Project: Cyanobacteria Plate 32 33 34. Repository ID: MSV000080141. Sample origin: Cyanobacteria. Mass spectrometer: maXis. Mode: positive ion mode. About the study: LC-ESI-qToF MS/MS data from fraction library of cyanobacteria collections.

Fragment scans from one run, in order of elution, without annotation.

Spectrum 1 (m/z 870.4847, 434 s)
  870.486; 100.0%
  866.530; 9.0%
  331.176; 6.0%
  419.227; 4.9%
  199.093; 4.8%
  105.072; 4.8%
  271.151; 4.5%
  867.529; 4.5%
  155.068; 3.9%
  243.124; 3.9%
  215.090; 3.7%
  251.140; 3.1%
  849.537; 2.7%
  287.144; 2.7%
  313.271; 2.6%
  218.096; 2.5%
  185.081; 2.4%
  868.484; 2.4%

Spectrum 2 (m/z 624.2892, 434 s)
  622.027; 100.0%
  561.249; 97.2%
  624.288; 74.2%
  621.446; 28.3%
  563.264; 28.1%
  620.437; 24.0%
  562.248; 23.3%
  574.255; 18.4%
  518.274; 18.1%
  622.442; 14.0%
  558.014; 13.2%
  540.004; 12.5%
  487.250; 11.5%
  573.252; 10.7%
  527.212; 9.2%
  349.963; 9.1%
  460.226; 9.1%
  269.036; 8.9%

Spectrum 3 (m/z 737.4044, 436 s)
  737.402; 100.0%
  171.063; 9.5%
  199.095; 7.8%
  171.119; 5.6%
  271.150; 4.7%
  717.440; 4.6%
  127.038; 4.5%
  200.099; 4.5%
  188.058; 4.2%
  156.075; 4.0%
  215.095; 3.8%
  486.150; 3.8%
  508.285; 3.8%
  303.140; 3.7%
  734.459; 3.6%
  105.069; 3.5%
  613.358; 3.5%
  111.041; 3.4%

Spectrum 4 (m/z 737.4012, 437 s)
  737.401; 100.0%
  171.062; 8.8%
  199.093; 7.8%
  243.121; 6.6%
  733.452; 5.7%
  156.075; 5.2%
  186.086; 5.1%
  127.036; 4.7%
  188.053; 4.5%
  287.148; 3.6%
  716.423; 3.3%
  142.059; 2.9%
  215.086; 2.8%
  170.120; 2.8%
  218.075; 2.7%
  331.169; 2.6%
  735.376; 2.4%
  271.151; 2.3%

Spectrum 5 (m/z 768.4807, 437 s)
  768.482; 100.0%
  648.440; 23.3%
  407.236; 17.0%
  630.433; 16.2%
  424.264; 14.1%
  276.230; 14.1%
  201.068; 12.7%
  408.235; 12.3%
  649.441; 10.8%
  244.074; 9.2%
  227.049; 8.4%
  631.433; 8.1%
  442.269; 6.8%
  708.451; 6.5%
  189.165; 6.4%
  167.080; 6.2%
  207.175; 6.1%
  451.247; 5.9%

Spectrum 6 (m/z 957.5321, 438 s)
  957.531; 100.0%
  953.577; 18.9%
  955.513; 13.5%
  954.576; 12.9%
  329.187; 9.6%
  105.069; 8.3%
  132.092; 8.2%
  330.196; 8.0%
  952.576; 7.6%
  955.589; 7.0%
  199.091; 6.8%
  252.144; 6.7%
  539.285; 6.6%
  665.370; 6.6%
  313.276; 6.3%
  225.128; 5.3%
  219.135; 4.8%
  433.256; 4.7%

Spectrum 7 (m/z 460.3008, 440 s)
  460.300; 100.0%
  351.199; 44.3%
  351.703; 21.9%
  188.106; 20.2%
  177.110; 19.9%
  166.091; 17.8%
  352.201; 16.9%
  232.130; 15.4%
  144.079; 14.1%
  362.717; 10.3%
  254.142; 10.2%
  133.085; 9.7%
  210.119; 9.1%
  217.107; 8.1%
  401.111; 6.7%
  188.050; 5.7%
  458.319; 5.5%
  362.219; 5.1%

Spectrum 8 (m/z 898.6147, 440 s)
  898.614; 100.0%
  894.664; 17.4%
  314.272; 8.8%
  895.668; 8.1%
  133.084; 4.7%
  896.518; 4.5%
  896.444; 3.5%

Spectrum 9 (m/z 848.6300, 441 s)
  848.630; 100.0%
  133.086; 43.2%
  177.112; 18.9%
  635.389; 16.1%
  313.270; 10.0%
  175.098; 8.4%
  105.069; 8.1%
  131.070; 8.0%
  134.088; 5.8%
  327.172; 5.6%
  636.384; 5.6%
  743.434; 4.6%
  188.050; 4.6%
  243.170; 4.0%
  846.246; 3.8%
  265.164; 3.7%
  225.127; 3.6%
  398.251; 3.5%

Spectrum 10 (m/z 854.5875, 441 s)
  854.591; 100.0%
  850.635; 7.7%
  851.643; 5.9%
  852.542; 3.4%
  852.650; 3.4%
  852.773; 3.0%
  326.154; 2.5%

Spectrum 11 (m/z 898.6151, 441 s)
  898.617; 100.0%
  313.273; 18.9%
  894.657; 14.8%
  895.650; 13.0%
  896.307; 7.1%

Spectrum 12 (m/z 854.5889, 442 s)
  854.590; 100.0%
  850.630; 11.3%
  851.627; 6.2%
  636.372; 3.5%
  852.421; 3.5%
  133.066; 2.2%

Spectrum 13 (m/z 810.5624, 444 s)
  810.564; 100.0%
  806.609; 7.5%
  807.614; 4.5%
  123.120; 3.3%
  808.612; 2.6%
  807.349; 2.0%
  313.272; 1.9%
  485.211; 1.7%
  809.031; 1.6%

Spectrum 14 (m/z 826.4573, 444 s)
  826.456; 100.0%
  721.073; 18.5%
  823.093; 17.2%
  313.271; 16.8%
  720.073; 15.7%
  303.144; 15.1%
  824.096; 11.2%
  273.183; 10.5%
  601.433; 10.4%
  719.082; 9.3%
  227.129; 9.3%
  823.512; 9.0%
  749.081; 8.9%
  253.159; 8.7%
  271.146; 8.5%
  723.083; 8.4%
  188.065; 7.8%
  722.077; 7.7%

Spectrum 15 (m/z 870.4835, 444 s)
  870.481; 100.0%
  105.071; 13.3%
  231.131; 11.8%
  227.128; 10.2%
  313.271; 9.4%
  623.423; 8.2%
  867.520; 8.2%
  314.278; 8.1%
  199.098; 8.0%
  866.517; 7.9%
  287.145; 7.6%
  419.219; 7.5%
  331.168; 7.3%
  868.491; 6.5%
  849.489; 6.4%
  303.140; 6.3%
  271.151; 5.9%

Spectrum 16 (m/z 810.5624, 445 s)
  810.561; 100.0%
  806.605; 4.3%
  807.614; 2.2%
  133.085; 2.1%
  313.272; 2.1%
  807.495; 1.5%
  593.360; 1.5%
  177.086; 1.3%
  671.245; 1.3%
  539.291; 1.2%
  806.445; 1.0%
  177.112; 0.9%
  463.247; 0.9%
  808.496; 0.9%
  594.364; 0.9%
  169.103; 0.9%

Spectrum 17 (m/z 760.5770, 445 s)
  760.579; 100.0%
  547.331; 61.5%
  133.085; 21.6%
  548.337; 12.8%
  177.114; 12.7%
  517.388; 11.4%
  313.275; 6.8%
  677.278; 6.0%
  353.222; 5.6%
  551.317; 5.5%
  203.140; 4.9%
  539.281; 4.6%
  188.051; 4.6%
  678.277; 4.4%
  221.135; 4.0%
  518.391; 3.6%
  159.118; 3.5%
  279.163; 3.3%

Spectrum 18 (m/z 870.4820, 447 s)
  870.482; 100.0%
  313.273; 35.6%
  243.115; 16.7%
  867.475; 12.6%
  195.096; 10.4%
  849.436; 10.3%

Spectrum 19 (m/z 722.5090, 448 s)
  722.510; 100.0%
  718.559; 4.3%
  313.280; 3.4%
  719.553; 3.3%
  720.486; 2.8%
  185.096; 2.7%
  716.836; 2.5%

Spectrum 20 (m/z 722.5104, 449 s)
  722.511; 100.0%
  718.555; 4.6%
  720.991; 1.5%
  719.557; 1.3%

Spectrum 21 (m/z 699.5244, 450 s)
  503.306; 100.0%
  133.086; 31.8%
  504.307; 25.1%
  177.110; 13.0%
  407.236; 7.2%
  309.189; 7.1%
  459.281; 6.5%
  505.312; 6.0%
  175.100; 5.2%
  371.227; 4.6%
  353.213; 4.4%
  327.200; 4.4%
  207.177; 4.3%
  485.280; 4.3%
  178.117; 4.2%
  684.448; 4.2%
  450.232; 4.1%
  239.149; 4.1%

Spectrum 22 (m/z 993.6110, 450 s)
  993.612; 100.0%
  933.586; 20.6%
  934.589; 5.4%
  935.585; 5.3%
  313.276; 5.3%
  873.564; 5.3%
  972.641; 4.4%
  991.569; 4.2%
  314.277; 4.2%
  782.472; 3.9%
  273.186; 3.5%
  545.407; 3.5%

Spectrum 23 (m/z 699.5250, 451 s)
  503.306; 100.0%
  504.309; 27.0%
  177.113; 19.4%
  133.085; 15.7%
  221.138; 8.2%
  309.189; 6.1%
  353.218; 5.4%
  459.280; 5.4%
  697.284; 4.5%
  265.164; 4.0%
  415.258; 4.0%
  485.294; 3.6%
  505.315; 3.5%
  178.115; 3.3%
  697.411; 3.3%
  397.254; 3.2%
  175.096; 3.1%

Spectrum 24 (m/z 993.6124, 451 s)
  993.611; 100.0%
  313.269; 18.8%
  933.597; 16.5%
  934.585; 15.2%
  237.157; 8.2%
  971.635; 6.7%
  115.077; 5.5%
  273.178; 5.4%

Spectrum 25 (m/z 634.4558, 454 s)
  634.456; 100.0%
  313.271; 4.0%
  630.805; 3.4%
  166.070; 3.0%
  632.950; 2.8%
  632.441; 2.6%
  632.493; 2.3%
  186.136; 2.1%
  437.227; 2.1%

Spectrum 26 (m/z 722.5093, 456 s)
  722.509; 100.0%
  719.198; 57.0%
  720.199; 35.9%
  703.187; 13.0%
  660.190; 10.4%
  615.164; 9.3%
  644.167; 9.1%
  662.187; 8.2%
  671.167; 8.1%
  641.175; 7.4%
  633.190; 6.5%
  187.153; 6.3%
  374.304; 6.3%
  674.196; 6.3%
  684.453; 5.8%
  720.493; 5.3%
  523.230; 5.1%
  533.215; 5.1%

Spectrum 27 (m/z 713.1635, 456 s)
  611.161; 100.0%
  610.158; 78.4%
  639.159; 76.6%
  641.153; 62.0%
  612.161; 42.8%
  613.166; 39.3%
  640.158; 36.5%
  503.307; 33.0%
  655.152; 33.0%
  133.085; 28.4%
  531.205; 27.9%
  595.173; 22.8%
  502.199; 20.1%
  503.211; 17.7%
  632.154; 17.4%
  528.215; 16.8%
  545.223; 15.0%
  557.183; 14.9%

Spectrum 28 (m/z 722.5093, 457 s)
  722.510; 100.0%
  720.204; 26.5%
  719.198; 24.7%
  615.171; 11.5%
  643.164; 9.5%
  504.212; 8.1%
  504.245; 7.9%
  523.233; 7.9%
  669.182; 7.9%
  614.163; 7.5%
  703.188; 7.1%
  548.238; 7.1%
  661.183; 6.9%
  163.115; 6.2%
  586.174; 6.1%
  612.699; 5.9%
  672.181; 5.5%
  719.013; 5.5%

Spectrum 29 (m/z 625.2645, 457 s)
  415.255; 100.0%
  133.086; 16.4%
  416.254; 13.4%
  221.136; 11.7%
  177.112; 11.2%
  622.027; 11.2%
  611.469; 7.9%
  625.266; 5.3%
  623.032; 5.2%
  371.230; 3.6%
  309.194; 3.1%
  265.164; 3.0%

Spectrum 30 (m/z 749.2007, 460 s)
  749.200; 100.0%
  747.200; 81.5%
  658.160; 38.8%
  660.155; 35.8%
  656.157; 27.9%
  659.167; 16.2%
  662.148; 16.2%
  690.180; 15.4%
  687.183; 13.8%
  639.242; 13.2%
  617.195; 13.1%
  747.313; 12.6%
  630.171; 9.9%
  548.342; 9.4%
  519.208; 9.1%
  663.153; 8.5%
  265.172; 8.3%
  688.179; 8.0%

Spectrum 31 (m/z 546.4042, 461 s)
  546.408; 100.0%
  349.181; 11.1%
  479.669; 6.4%
  109.100; 4.8%
  544.297; 4.7%

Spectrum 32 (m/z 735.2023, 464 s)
  735.200; 100.0%
  648.191; 35.3%
  676.181; 32.7%
  563.144; 26.5%
  649.193; 24.0%
  650.191; 22.6%
  578.175; 19.8%
  675.182; 18.7%
  633.183; 18.3%
  605.204; 15.4%
  561.151; 13.5%
  615.179; 12.6%
  678.180; 12.5%
  604.155; 11.9%
  553.240; 11.8%
  604.196; 11.3%
  602.145; 11.0%
  577.165; 10.3%

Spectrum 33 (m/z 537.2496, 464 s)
  327.202; 100.0%
  133.085; 13.6%
  328.207; 11.9%
  537.252; 7.1%
  523.421; 6.7%
  221.137; 4.2%
  177.109; 3.3%
  283.180; 3.0%

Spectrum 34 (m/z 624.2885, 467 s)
  561.249; 100.0%
  622.029; 80.4%
  624.289; 73.8%
  562.254; 33.5%
  415.253; 31.7%
  563.259; 16.7%
  611.474; 11.8%
  540.005; 10.8%
  177.110; 9.8%
  534.254; 9.3%
  533.253; 8.5%
  561.327; 8.4%
  515.234; 8.2%
  133.086; 7.7%
  517.258; 7.6%
  352.947; 7.3%
  311.950; 7.2%
  393.975; 7.1%

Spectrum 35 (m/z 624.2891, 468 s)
  561.249; 100.0%
  624.284; 93.5%
  622.029; 64.6%
  562.253; 34.7%
  415.252; 27.7%
  563.260; 26.2%
  611.477; 16.6%
  540.005; 15.9%
  533.251; 10.7%
  534.259; 10.2%
  622.279; 9.8%
  564.264; 9.3%
  517.255; 8.7%
  503.255; 7.3%
  573.250; 7.3%
  501.266; 7.1%
  133.087; 7.1%
  490.231; 6.8%

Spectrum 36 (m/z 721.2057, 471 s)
  719.206; 100.0%
  721.207; 93.9%
  703.198; 16.8%
  671.172; 14.9%
  669.163; 13.5%
  643.175; 10.5%
  701.195; 10.2%
  641.174; 9.9%
  663.195; 9.6%
  662.187; 9.5%
  661.189; 8.5%
  644.174; 8.4%
  149.058; 7.4%
  660.193; 7.1%
  597.163; 6.9%
  595.179; 6.7%
  579.214; 6.4%
  702.206; 6.4%

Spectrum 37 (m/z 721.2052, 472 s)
  721.205; 100.0%
  719.204; 65.4%
  643.171; 21.9%
  671.166; 11.3%
  701.192; 11.2%
  703.196; 10.8%
  641.178; 10.5%
  669.169; 10.1%
  704.197; 9.6%
  672.173; 9.1%
  661.191; 8.8%
  523.230; 8.6%
  611.246; 8.2%
  644.179; 8.1%
  660.200; 8.0%
  458.210; 8.0%
  689.172; 7.5%
  595.167; 7.5%

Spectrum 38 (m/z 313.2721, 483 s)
  251.118; 100.0%
  236.094; 13.3%
  183.138; 12.9%
  252.116; 10.6%
  209.111; 9.3%
  222.095; 9.0%
  259.120; 8.7%
  279.227; 6.8%
  215.085; 6.5%
  258.124; 6.0%
  208.100; 5.9%
  229.087; 5.7%
  260.124; 5.7%
  208.081; 5.6%
  289.123; 5.5%
  213.095; 5.4%
  237.102; 5.3%
  228.080; 4.8%

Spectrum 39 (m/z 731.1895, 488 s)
  729.190; 100.0%
  731.188; 92.0%
  655.157; 46.2%
  657.149; 40.8%
  610.152; 34.9%
  612.155; 25.6%
  613.158; 22.3%
  658.157; 16.7%
  656.152; 15.5%
  643.128; 13.6%
  611.162; 12.9%
  586.184; 12.0%
  673.188; 10.7%
  531.251; 8.9%
  672.193; 8.9%
  659.164; 8.6%
  727.427; 8.5%
  283.164; 8.2%

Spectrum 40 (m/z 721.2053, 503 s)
  721.205; 100.0%
  719.208; 75.1%
  660.192; 31.0%
  662.193; 25.3%
  523.235; 17.0%
  663.195; 14.8%
  567.255; 13.4%
  661.193; 11.7%
  549.247; 9.0%
  648.176; 8.2%
  553.232; 8.0%
  550.258; 7.9%
  719.400; 7.6%
  575.142; 6.7%
  587.174; 6.5%
  643.198; 6.5%
  719.295; 6.1%
  718.201; 6.0%

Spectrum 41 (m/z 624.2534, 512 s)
  624.253; 100.0%
  536.242; 79.6%
  491.207; 60.9%
  501.227; 58.5%
  622.030; 56.2%
  519.239; 52.0%
  537.243; 39.2%
  502.232; 30.1%
  503.206; 23.7%
  520.242; 22.6%
  605.240; 20.1%
  477.224; 16.9%
  492.210; 16.9%
  577.249; 12.2%
  433.234; 12.1%
  478.231; 12.0%
  533.255; 11.3%
  563.227; 11.0%

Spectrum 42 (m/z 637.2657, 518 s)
  637.266; 100.0%
  550.259; 68.4%
  491.244; 33.8%
  551.261; 24.8%
  501.229; 13.0%
  492.248; 11.4%
  535.231; 11.3%
  563.226; 10.9%
  552.262; 10.3%
  502.231; 5.2%
  519.237; 4.4%
  506.260; 4.3%
  505.263; 3.7%
  533.254; 3.6%
  577.243; 3.5%
  504.205; 3.2%
  503.242; 2.8%
  313.277; 2.8%

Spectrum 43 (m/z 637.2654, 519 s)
  637.266; 100.0%
  550.256; 84.0%
  551.259; 30.8%
  491.242; 30.0%
  563.228; 13.1%
  501.230; 12.4%
  492.246; 12.1%
  535.232; 8.2%
  502.231; 7.3%
  552.266; 5.2%
  505.259; 4.0%
  518.233; 3.8%
  493.251; 3.7%
  536.236; 3.6%
  533.254; 3.5%
  473.228; 3.2%
  500.210; 2.9%
  549.246; 2.6%

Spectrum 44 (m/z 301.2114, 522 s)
  258.251; 100.0%
  301.211; 57.5%
  276.264; 18.2%
  257.247; 14.9%
  240.240; 12.5%
  239.239; 10.6%
  259.258; 8.7%
  275.259; 6.3%
  121.099; 5.1%
  123.115; 4.9%
  277.263; 4.9%
  95.086; 4.5%

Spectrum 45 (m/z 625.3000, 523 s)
  625.300; 100.0%
  623.280; 98.8%
  622.030; 56.9%
  549.250; 28.1%
  491.209; 24.2%
  501.228; 19.7%
  536.246; 17.8%
  564.276; 17.7%
  519.240; 17.3%
  566.289; 17.1%
  565.281; 16.8%
  623.031; 14.8%
  503.203; 12.8%
  531.246; 12.0%
  515.246; 11.5%
  575.261; 11.5%
  592.256; 10.6%
  550.265; 10.4%

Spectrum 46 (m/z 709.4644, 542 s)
  709.464; 100.0%
  667.423; 3.4%
  706.520; 1.8%
  668.431; 1.1%
  707.439; 1.1%
  705.516; 1.0%

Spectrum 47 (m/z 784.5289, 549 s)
  784.526; 100.0%
  695.519; 32.5%
  712.521; 14.6%
  696.527; 13.9%
  767.506; 13.7%
  637.484; 12.4%
  749.498; 11.6%
  768.499; 10.6%
  577.473; 10.0%
  517.277; 8.5%
  595.483; 8.4%
  711.513; 8.2%
  157.102; 7.7%
  654.483; 7.5%
  188.052; 7.3%
  693.504; 7.2%
  457.189; 6.9%
  750.497; 6.3%

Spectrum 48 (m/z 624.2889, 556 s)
  545.253; 100.0%
  624.288; 98.6%
  622.029; 79.6%
  573.249; 67.3%
  605.275; 56.8%
  546.258; 40.9%
  459.220; 30.0%
  574.247; 27.0%
  535.268; 22.4%
  606.275; 19.8%
  564.270; 19.1%
  540.003; 17.1%
  503.239; 15.8%
  566.280; 15.4%
  486.212; 15.1%
  422.244; 14.8%
  514.240; 14.4%
  487.206; 14.2%

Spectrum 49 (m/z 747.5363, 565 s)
  747.538; 100.0%
  745.484; 52.0%
  292.225; 28.2%
  328.248; 22.0%
  346.258; 21.6%
  293.212; 20.4%
  265.216; 15.9%
  329.254; 14.3%
  114.057; 12.5%
  310.238; 12.0%
  729.512; 11.5%
  134.046; 11.1%
  730.531; 11.0%
  126.053; 9.7%
  130.050; 9.6%
  216.053; 9.0%
  274.218; 8.9%
  249.221; 8.8%

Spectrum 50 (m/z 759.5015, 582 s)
  759.503; 100.0%
  583.473; 7.0%
  398.203; 5.0%

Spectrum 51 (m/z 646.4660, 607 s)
  172.098; 100.0%
  254.099; 59.3%
  644.555; 52.4%
  644.466; 39.2%
  643.253; 35.8%
  173.098; 33.3%

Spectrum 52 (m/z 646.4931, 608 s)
  646.495; 100.0%
  374.227; 10.5%
  643.534; 9.2%
  626.477; 7.8%
  644.251; 7.3%
  254.102; 6.9%

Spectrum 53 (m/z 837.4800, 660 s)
  837.480; 100.0%
  611.463; 79.1%
  373.236; 23.5%
  612.467; 22.2%
  313.271; 20.0%
  353.266; 19.2%
  834.449; 9.6%
  613.478; 9.4%
  285.236; 9.4%
  314.276; 9.4%
  299.199; 9.3%
  835.460; 8.9%
  249.003; 8.3%
  395.269; 8.2%
  834.631; 7.5%
  374.245; 7.3%
  653.469; 7.2%
  346.167; 7.1%

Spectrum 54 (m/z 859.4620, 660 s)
  859.463; 100.0%
  583.250; 29.4%
  603.217; 16.3%
  584.252; 12.3%
  329.029; 7.8%
  321.189; 7.6%
  289.005; 7.2%
  604.238; 6.7%
  605.214; 4.6%
  482.316; 4.5%
  604.287; 4.2%
  301.211; 3.9%
  393.263; 3.8%
  585.260; 3.7%
  857.510; 3.5%
  270.987; 3.3%
  319.216; 3.1%
  353.265; 2.9%

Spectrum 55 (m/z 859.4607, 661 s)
  859.462; 100.0%
  583.251; 36.4%
  603.222; 19.8%
  584.252; 12.1%
  855.670; 8.2%
  560.441; 7.6%
  270.987; 7.2%
  319.222; 5.6%
  631.484; 4.4%
  585.251; 4.2%

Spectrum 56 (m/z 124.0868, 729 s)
  124.087; 100.0%
  53.127; 8.2%

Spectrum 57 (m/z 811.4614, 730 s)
  811.463; 100.0%
  583.250; 21.4%
  555.220; 20.5%
  584.254; 9.9%
  556.224; 6.9%
  270.986; 6.2%
  273.179; 4.8%
  809.489; 4.1%
  613.397; 3.0%
  589.484; 3.0%
  329.026; 2.9%
  237.160; 2.9%
  555.342; 2.7%
  807.482; 2.6%
  481.321; 2.4%
  563.364; 2.4%
  323.041; 2.3%
  201.126; 2.2%

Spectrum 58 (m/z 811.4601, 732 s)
  811.458; 100.0%
  583.249; 29.2%
  555.219; 20.0%
  556.225; 10.0%
  270.987; 9.3%
  584.256; 8.1%
  589.475; 6.1%
  273.183; 6.0%
  585.246; 4.9%
  329.028; 4.5%
  285.239; 3.9%
  389.252; 3.6%
  301.207; 3.5%
  621.425; 3.4%
  549.485; 3.4%
  807.473; 3.3%
  557.216; 3.2%
  737.503; 3.1%

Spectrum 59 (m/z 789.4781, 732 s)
  789.479; 100.0%
  563.462; 30.0%
  564.466; 16.5%
  157.120; 12.2%
  124.085; 9.6%
  325.231; 9.1%
  326.236; 8.9%
  549.355; 8.7%
  219.153; 7.1%
  286.243; 7.0%
  579.277; 5.6%
  565.470; 5.5%
  591.385; 5.5%
  273.191; 4.9%
  212.981; 4.8%
  313.264; 4.4%
  548.353; 4.3%

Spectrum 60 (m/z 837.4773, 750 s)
  837.476; 100.0%
  583.251; 39.3%
  581.234; 20.8%
  584.257; 14.1%
  582.237; 7.6%
  615.497; 6.5%
  313.275; 6.5%
  585.254; 6.1%
  489.309; 5.7%
  781.529; 4.7%
  789.469; 4.7%
  299.190; 4.5%
  301.212; 4.2%
  337.274; 3.9%
  482.320; 3.9%
  270.988; 3.7%
  620.907; 3.6%
  835.562; 3.6%

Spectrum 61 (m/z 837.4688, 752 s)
  837.469; 100.0%
  583.246; 25.6%
  581.230; 13.7%
  584.248; 7.6%
  337.269; 7.3%
  615.491; 7.1%
  585.257; 5.9%
  301.213; 4.6%
  582.233; 4.2%
  288.989; 4.0%
  233.177; 3.9%
  377.259; 3.2%
  270.984; 2.9%
  609.253; 2.5%
  835.534; 2.5%
  795.523; 2.4%
  329.028; 2.4%
  562.366; 2.4%
